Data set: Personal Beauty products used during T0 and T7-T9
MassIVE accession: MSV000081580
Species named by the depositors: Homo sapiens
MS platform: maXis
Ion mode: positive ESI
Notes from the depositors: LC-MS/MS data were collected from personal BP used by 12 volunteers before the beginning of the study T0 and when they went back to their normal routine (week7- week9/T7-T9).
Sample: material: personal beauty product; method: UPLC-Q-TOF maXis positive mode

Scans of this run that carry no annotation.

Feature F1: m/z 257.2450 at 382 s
121.100,100;178.974,100;212.992,30;219.199,62;239.234,61;241.150,62

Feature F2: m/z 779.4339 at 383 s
217.086,27;308.850,19;333.144,19;404.072,24;586.336,19;597.387,21;607.173,21;611.792,28;617.286,19;695.195,24;725.548,20;776.374,25;777.488,30;779.438,100

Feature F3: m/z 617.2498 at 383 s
233.063,16;247.082,19;290.228,24;307.096,100;308.211,24;309.095,17;333.147,86;334.148,22;351.996,16;381.173,16;427.229,19;529.664,32;597.328,20;614.484,18

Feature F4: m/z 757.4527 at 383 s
85.025,24;104.038,28;127.043,71;145.050,82;162.940,28;163.061,100;255.010,29;272.044,27;323.062,25;325.113,56;349.851,37;430.947,25;433.358,36;500.796,24

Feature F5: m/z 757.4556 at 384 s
127.039,86;145.051,100;163.062,90;181.068,56;189.053,42;273.979,63;284.043,40;333.151,42;378.132,42;433.348,59;434.356,44;483.976,41;577.588,52;625.170,41

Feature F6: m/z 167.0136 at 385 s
84.959,53;125.985,100;128.020,33;136.956,28;144.003,29;145.992,25;149.983,26;158.052,44;162.010,47

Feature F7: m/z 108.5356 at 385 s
86.003,53;87.000,12;96.009,100;98.018,38;99.945,39

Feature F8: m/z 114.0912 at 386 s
114.091,100

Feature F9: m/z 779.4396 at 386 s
232.123,18;271.936,26;281.173,19;289.007,16;348.105,15;397.965,15;483.102,14;549.096,15;550.182,16;562.278,13;617.394,13;693.995,13;763.478,16;779.435,100

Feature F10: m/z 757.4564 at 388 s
85.025,57;127.039,38;145.048,42;163.059,43;324.052,34;325.110,100;326.108,42;341.075,46;355.218,35;366.978,38;596.959,43;637.779,49;652.924,33;713.354,37

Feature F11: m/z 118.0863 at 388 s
117.149,16;118.065,16;118.087,100;118.359,4

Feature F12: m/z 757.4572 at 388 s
145.046,38;145.072,42;146.053,56;147.054,41;163.063,41;301.126,38;325.116,100;328.884,38;331.847,37;423.007,48;424.968,39;520.748,40;627.673,46;634.199,37

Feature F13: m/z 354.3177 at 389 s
113.025,40;117.072,30;147.085,23;151.005,27;207.115,45;213.146,27;222.004,32;273.844,26;275.079,28;295.194,32;311.662,37;331.303,100;338.002,39;354.322,39

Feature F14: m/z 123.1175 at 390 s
79.018,39;88.022,100;100.855,5;123.118,84

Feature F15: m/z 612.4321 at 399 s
117.092,50;129.059,61;144.080,100;145.051,99;163.059,53;276.165,55;325.119,51;326.189,51;341.233,53;371.030,51;433.340,51;448.535,53;473.087,58;593.840,61

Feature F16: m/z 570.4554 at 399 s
89.061,100;248.898,37;261.203,36;274.187,38;283.180,36;392.216,33;395.795,30;399.124,32;403.062,32;435.167,30;541.353,35;551.409,30;553.437,46;570.452,86

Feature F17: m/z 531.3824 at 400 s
79.991,19;89.060,13;234.908,15;235.000,15;301.239,15;304.939,14;307.099,14;333.206,15;359.947,13;493.191,16;497.310,15;517.107,17;525.281,15;531.387,100

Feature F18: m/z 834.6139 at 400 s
89.057,36;217.918,33;221.134,45;289.196,41;301.944,42;319.928,36;328.260,41;382.820,36;403.964,47;503.322,34;585.840,36;729.269,41;788.709,47;834.611,100

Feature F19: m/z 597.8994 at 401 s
85.028,33;103.077,29;127.038,49;144.089,31;145.051,52;163.062,32;234.909,27;261.132,29;274.180,29;312.992,28;316.223,26;455.742,27;589.901,29;597.900,100

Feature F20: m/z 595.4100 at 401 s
89.063,25;127.038,33;145.050,100;147.119,21;163.063,28;189.040,19;232.124,22;235.067,24;257.241,20;360.245,19;431.686,21;551.311,20;586.897,21;589.150,23

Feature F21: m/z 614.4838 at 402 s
85.027,36;133.087,42;145.048,95;163.068,48;194.135,35;227.203,100;261.033,39;307.102,40;317.186,38;359.271,38;471.748,52;597.459,43;607.350,36;614.478,91

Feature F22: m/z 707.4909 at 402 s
133.084,6;135.099,6;177.117,7;277.157,7;297.161,7;336.330,6;344.897,7;390.301,6;405.729,9;459.868,8;485.885,8;670.716,8;689.400,8;707.490,100

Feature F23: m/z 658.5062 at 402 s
89.065,15;117.100,17;131.068,28;133.088,45;175.094,19;177.111,17;227.198,24;227.230,18;272.271,18;327.214,16;419.095,15;523.155,16;641.484,17;658.514,100

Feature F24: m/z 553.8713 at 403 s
117.087,46;133.083,44;144.077,45;216.924,42;230.044,42;232.129,60;253.293,45;257.253,100;283.170,46;301.274,45;377.207,45;459.233,58;461.263,46;461.878,56

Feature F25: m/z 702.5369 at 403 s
99.054,34;104.115,46;114.131,31;133.084,52;140.077,39;227.206,32;275.060,32;294.089,30;300.829,32;337.092,30;390.291,37;457.173,35;562.849,39;702.530,100

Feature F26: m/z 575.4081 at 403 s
217.104,18;228.211,11;265.144,15;344.842,12;345.211,11;399.270,13;399.306,11;411.201,11;433.506,10;501.339,10;540.507,15;546.021,11;551.325,11;575.410,100

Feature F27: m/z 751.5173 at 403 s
221.140,8;276.132,7;325.292,7;339.946,10;404.192,7;429.055,8;472.297,8;547.267,7;563.085,8;618.374,10;665.398,6;748.555,11;749.008,7;751.518,100

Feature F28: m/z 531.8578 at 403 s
133.046,58;145.050,52;177.119,100;188.106,54;210.115,49;232.130,57;282.959,44;307.116,54;323.276,49;355.242,50;418.245,45;439.262,50;523.868,53;529.907,45

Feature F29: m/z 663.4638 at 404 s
127.036,5;219.956,6;247.051,5;326.110,5;349.189,4;375.200,5;478.321,5;581.359,5;641.560,5;648.320,5;659.983,5;661.389,5;661.453,5;663.464,100

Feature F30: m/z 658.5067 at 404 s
85.027,16;133.090,27;177.109,18;178.960,19;203.038,18;243.893,16;293.141,17;315.294,17;362.237,18;395.012,16;460.290,19;589.329,16;642.497,26;658.507,100

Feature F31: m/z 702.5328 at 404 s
111.116,17;133.087,17;146.060,19;182.029,20;237.025,19;299.173,18;317.044,18;390.310,17;543.140,19;617.394,19;654.220,21;690.334,23;700.957,19;702.532,100

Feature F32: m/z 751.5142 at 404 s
216.974,12;231.965,12;236.997,18;276.016,12;299.947,14;328.235,11;345.233,13;353.198,11;360.136,14;411.305,14;431.955,13;603.105,18;679.352,19;751.518,100

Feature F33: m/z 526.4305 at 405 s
120.986,21;133.086,42;133.112,24;177.112,55;191.035,26;227.198,72;231.143,21;243.142,21;299.235,24;311.153,32;327.194,58;509.407,72;510.412,31;526.437,100

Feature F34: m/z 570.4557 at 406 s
85.035,35;86.031,56;133.085,31;145.049,85;163.063,52;164.072,28;177.117,27;318.167,31;366.266,25;397.030,26;427.302,87;489.261,26;553.430,69;570.456,100

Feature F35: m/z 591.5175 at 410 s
85.028,47;111.057,34;124.083,38;145.049,100;147.066,45;163.062,64;187.986,38;201.009,38;209.091,44;265.109,40;281.033,48;309.278,44;571.342,34;589.339,33

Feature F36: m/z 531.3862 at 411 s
87.043,8;161.010,8;171.011,9;210.115,11;216.927,12;279.718,12;371.141,8;385.204,9;401.280,8;429.290,12;497.315,7;497.368,12;514.678,8;531.386,100

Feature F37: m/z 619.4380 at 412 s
97.099,5;211.987,5;309.278,6;311.261,9;333.148,39;334.148,5;334.201,5;337.101,5;359.069,5;371.064,5;444.187,5;608.963,5;617.385,20;619.439,100

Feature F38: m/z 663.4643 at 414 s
89.059,4;134.098,5;178.121,5;216.974,4;317.685,5;341.189,4;355.281,5;376.179,5;432.480,4;517.627,4;570.335,4;632.643,4;661.474,4;663.465,100

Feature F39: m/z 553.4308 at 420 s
77.916,32;89.057,57;115.960,24;133.085,57;177.106,52;271.255,30;283.170,29;285.839,25;315.312,32;371.226,66;382.093,27;525.135,30;529.486,32;553.432,100

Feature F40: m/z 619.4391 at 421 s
131.072,3;133.086,3;309.275,5;311.254,10;311.292,3;331.948,3;333.145,18;334.151,6;337.110,5;352.153,3;403.146,3;616.486,3;617.387,18;619.438,100

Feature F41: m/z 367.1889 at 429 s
133.083,8;142.937,30;177.104,15;195.098,18;210.960,16;259.167,17;262.174,15;265.951,18;290.174,15;311.129,14;327.249,8;347.308,15;365.133,17;367.189,100

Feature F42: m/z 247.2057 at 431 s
123.077,17;125.132,17;135.081,18;137.098,16;147.138,19;159.116,23;173.134,24;177.128,16;177.165,24;189.168,18;200.151,18;222.861,15;224.112,14;247.206,100

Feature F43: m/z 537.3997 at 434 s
89.059,5;133.087,11;255.233,100;256.235,21;537.399,11

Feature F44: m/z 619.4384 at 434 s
186.971,21;210.121,31;256.002,21;307.089,20;307.232,17;308.871,28;309.074,17;311.182,20;333.142,31;369.251,22;529.975,17;555.398,20;595.023,17;619.441,100

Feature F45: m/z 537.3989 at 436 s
97.101,23;133.084,20;189.044,23;207.891,19;211.024,22;255.055,19;255.231,100;256.234,22;257.241,22;303.178,19;375.227,22;450.963,21;471.333,21;537.392,21

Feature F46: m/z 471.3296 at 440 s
89.055,17;121.072,11;140.068,11;254.820,12;260.975,24;281.026,15;301.999,17;339.213,17;341.233,11;343.179,15;423.948,15;425.205,17;455.067,11;471.329,100

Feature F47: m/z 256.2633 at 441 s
79.984,4;80.944,6;99.118,14;100.082,11;125.099,11;125.907,13;130.120,19;133.064,7;181.124,13;193.787,7;215.019,8;237.003,12;256.265,100

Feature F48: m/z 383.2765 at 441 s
147.042,37;159.139,39;176.966,35;187.090,26;206.020,31;209.068,38;230.877,32;305.096,34;325.145,28;338.196,38;340.206,41;345.196,30;381.323,41;383.281,100

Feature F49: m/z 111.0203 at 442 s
89.022,100;90.005,89;94.908,74;99.012,97;100.114,27

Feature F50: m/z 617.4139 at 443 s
102.070,30;124.078,47;133.086,46;146.094,25;161.094,27;161.121,28;177.113,36;307.093,74;307.263,87;311.164,43;333.148,100;334.147,24;368.133,26;595.833,25

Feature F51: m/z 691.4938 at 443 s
84.053,38;135.046,61;155.104,38;161.098,36;212.129,32;221.140,32;265.167,42;305.158,47;333.146,61;334.092,32;357.872,36;378.332,100;382.295,33;691.493,82

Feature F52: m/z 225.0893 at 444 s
135.044,88;139.990,86;179.981,100;184.983,78;193.015,71;201.768,24;209.094,63;212.140,84;219.992,51

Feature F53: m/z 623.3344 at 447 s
311.163,8;312.168,5;313.179,100;314.180,19;333.147,26;334.149,7

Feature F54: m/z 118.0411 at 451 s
90.044,12;91.053,4;98.975,2;118.042,100

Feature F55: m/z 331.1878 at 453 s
151.102,100;171.115,93;179.072,64;260.073,75;271.052,61;297.329,52;313.175,50;313.208,82;314.184,71;315.178,73;319.879,57;329.089,50;329.147,77;329.241,98

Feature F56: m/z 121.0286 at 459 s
89.476,8;99.534,29;109.007,26;118.968,16;121.029,100

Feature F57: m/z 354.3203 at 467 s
80.031,33;99.064,63;110.984,38;111.118,38;113.078,44;145.099,63;147.086,34;185.148,33;215.133,33;225.143,42;313.171,64;331.271,46;331.305,63;354.324,100

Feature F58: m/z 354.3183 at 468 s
75.028,23;101.041,24;114.090,27;119.068,21;121.067,23;147.095,27;197.155,21;226.950,21;277.008,29;280.077,30;313.294,40;331.298,100;332.309,23;333.293,21

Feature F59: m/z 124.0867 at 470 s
83.059,30;124.089,100

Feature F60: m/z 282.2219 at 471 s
111.114,8;134.097,18;141.167,18;169.036,17;169.085,11;208.149,20;211.137,15;211.163,12;218.867,15;224.145,16;235.152,14;242.247,17;263.122,11;282.223,100

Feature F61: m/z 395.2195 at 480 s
142.938,32;227.200,10;245.270,15;313.184,16;334.768,10;337.297,10;341.234,8;349.390,13;353.279,8;353.292,9;356.006,10;377.931,11;392.811,11;395.220,100

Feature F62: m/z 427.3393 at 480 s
86.097,10;252.142,5;277.879,5;313.177,7;324.317,5;329.165,8;381.324,10;388.222,5;408.364,5;414.246,7;420.831,5;425.282,6;425.320,6;427.339,100

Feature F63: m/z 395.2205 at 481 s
142.939,59;160.945,25;175.025,23;198.996,23;225.875,24;313.166,25;318.792,21;331.173,30;337.217,24;352.701,26;353.291,31;373.826,27;380.316,21;395.222,100

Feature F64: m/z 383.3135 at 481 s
109.061,23;184.897,20;237.206,17;262.870,17;311.161,20;319.200,17;328.819,12;346.413,6;370.249,20;378.975,5;381.340,13;383.315,100

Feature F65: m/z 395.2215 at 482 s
142.941,16;178.116,15;187.981,24;192.077,14;230.179,6;240.003,25;306.162,28;316.768,21;324.797,20;381.289,14;393.205,21;395.218,100

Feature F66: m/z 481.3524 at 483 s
162.117,13;175.080,12;184.889,7;284.821,10;297.264,9;334.143,7;344.041,7;380.812,11;396.228,8;397.220,16;415.894,10;429.706,8;432.744,7;481.350,100

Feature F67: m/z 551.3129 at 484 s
115.967,44;133.976,55;162.991,47;242.108,42;265.167,36;282.799,43;310.831,52;503.108,40;513.290,45;527.993,100;528.498,54;528.996,54;531.748,46;536.997,82

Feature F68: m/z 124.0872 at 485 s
93.959,33;124.086,100

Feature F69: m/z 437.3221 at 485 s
127.148,23;145.050,28;158.085,22;183.928,29;200.173,29;227.206,26;265.173,26;268.267,27;301.215,22;318.192,34;354.331,24;358.820,29;395.214,53;437.326,100

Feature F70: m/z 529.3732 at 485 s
125.034,44;219.167,29;233.078,36;289.913,37;301.906,29;326.889,27;384.245,37;388.728,32;445.777,37;446.726,44;466.448,37;469.402,28;527.114,41;529.377,100

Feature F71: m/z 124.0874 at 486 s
97.924,5;124.087,100

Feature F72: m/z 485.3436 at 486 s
103.027,7;107.967,11;135.051,7;253.141,7;255.147,7;280.077,6;295.198,8;312.843,7;351.116,8;352.063,8;386.208,9;466.285,8;483.369,22;485.345,100

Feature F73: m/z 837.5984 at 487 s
201.100,16;276.790,14;317.136,19;350.841,19;382.299,14;429.224,14;457.769,14;523.297,15;580.167,13;682.756,18;729.796,20;834.529,14;834.649,16;837.591,100

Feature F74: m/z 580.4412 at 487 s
171.138,100;172.141,20;173.145,9;190.917,9;199.171,96;199.197,9;200.179,9;277.174,14;287.232,9;382.358,12;537.010,9;539.288,8;569.320,8;580.444,67

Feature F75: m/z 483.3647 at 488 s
80.946,10;133.087,10;148.059,9;195.098,8;267.136,10;295.902,10;299.865,9;437.406,8;463.383,8;467.901,9;480.267,12;480.854,12;481.346,14;483.366,100

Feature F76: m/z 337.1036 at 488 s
126.041,15;174.999,17;177.165,22;251.903,13;255.233,23;314.046,16;318.242,17;337.106,100

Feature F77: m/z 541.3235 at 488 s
80.948,100;82.949,67;188.095,41;281.096,40;288.686,47;310.180,37;361.193,39;483.371,92;484.353,53;489.363,40;489.851,50;490.832,48;491.357,48;509.339,60

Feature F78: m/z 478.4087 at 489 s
85.030,86;126.055,41;127.039,34;145.049,100;155.184,41;163.069,48;181.089,45;206.917,38;216.912,38;283.257,37;303.168,38;312.076,38;326.896,41;365.133,47

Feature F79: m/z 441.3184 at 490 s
104.010,26;115.112,22;158.993,13;234.848,33;264.225,22;264.824,8;265.138,28;289.190,21;310.018,24;331.781,19;381.180,16;421.838,18;439.166,45;441.318,100

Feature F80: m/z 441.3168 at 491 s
125.028,19;133.089,21;212.966,19;265.228,23;320.786,26;392.811,22;420.855,33;438.497,19;439.152,18;439.207,19;439.341,30;439.509,18;439.539,26;441.322,100

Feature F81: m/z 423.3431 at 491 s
125.003,40;158.963,46;185.888,45;190.897,42;223.113,37;226.952,100;255.233,38;295.051,41;322.305,54;343.039,72;352.817,40;359.212,39;421.238,63;423.346,39

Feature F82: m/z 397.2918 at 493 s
85.077,57;181.084,56;187.951,57;191.004,43;269.147,48;284.912,47;295.163,38;337.100,42;338.309,43;351.843,37;379.321,60;395.028,27;395.269,45;397.289,100

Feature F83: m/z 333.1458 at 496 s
77.001,17;214.909,11;240.268,27;248.873,13;254.864,16;255.865,15;260.866,20;291.232,15;296.901,19;309.892,12;313.177,14;313.254,19;314.184,12;333.147,100

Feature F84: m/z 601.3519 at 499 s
98.109,14;135.044,87;136.050,23;161.053,12;161.096,100;162.101,51;163.108,14;270.116,14;273.151,15;295.168,32;313.176,22;315.182,14;582.707,18;583.034,20

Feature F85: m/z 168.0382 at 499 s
82.024,19;125.083,7;139.110,28;150.063,22;151.013,100;151.046,25;168.039,41

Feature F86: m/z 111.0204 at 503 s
88.004,80;88.999,29;98.008,84;98.961,40;99.909,28;100.016,100

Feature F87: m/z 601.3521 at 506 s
135.046,11;161.095,22;215.106,100;216.110,14;255.103,10;256.108,62;257.111,13;267.106,8;295.095,67;296.099,25;471.216,88;472.221,35;473.226,19;599.443,19

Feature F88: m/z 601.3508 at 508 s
135.044,37;215.109,83;241.091,18;255.104,24;256.112,77;257.114,17;295.098,47;313.178,15;331.166,14;471.218,100;471.270,18;473.217,15;473.308,14;599.449,34

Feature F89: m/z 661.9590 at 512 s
89.059,56;90.977,25;133.084,41;177.114,35;333.159,47;386.383,27;593.859,24;620.412,59;653.444,34;654.454,25;659.472,26;659.491,40;659.983,44;661.958,100

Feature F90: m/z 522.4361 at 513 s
90.974,22;190.905,29;207.015,25;284.265,30;311.292,100;312.298,28;381.331,38;395.012,22;443.316,34;456.726,24;457.904,28;491.281,25;500.698,23;505.411,56

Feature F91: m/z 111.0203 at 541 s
79.002,39;79.073,12;88.006,40;97.010,81;98.963,27;100.015,100;101.011,43;101.101,24;109.021,45
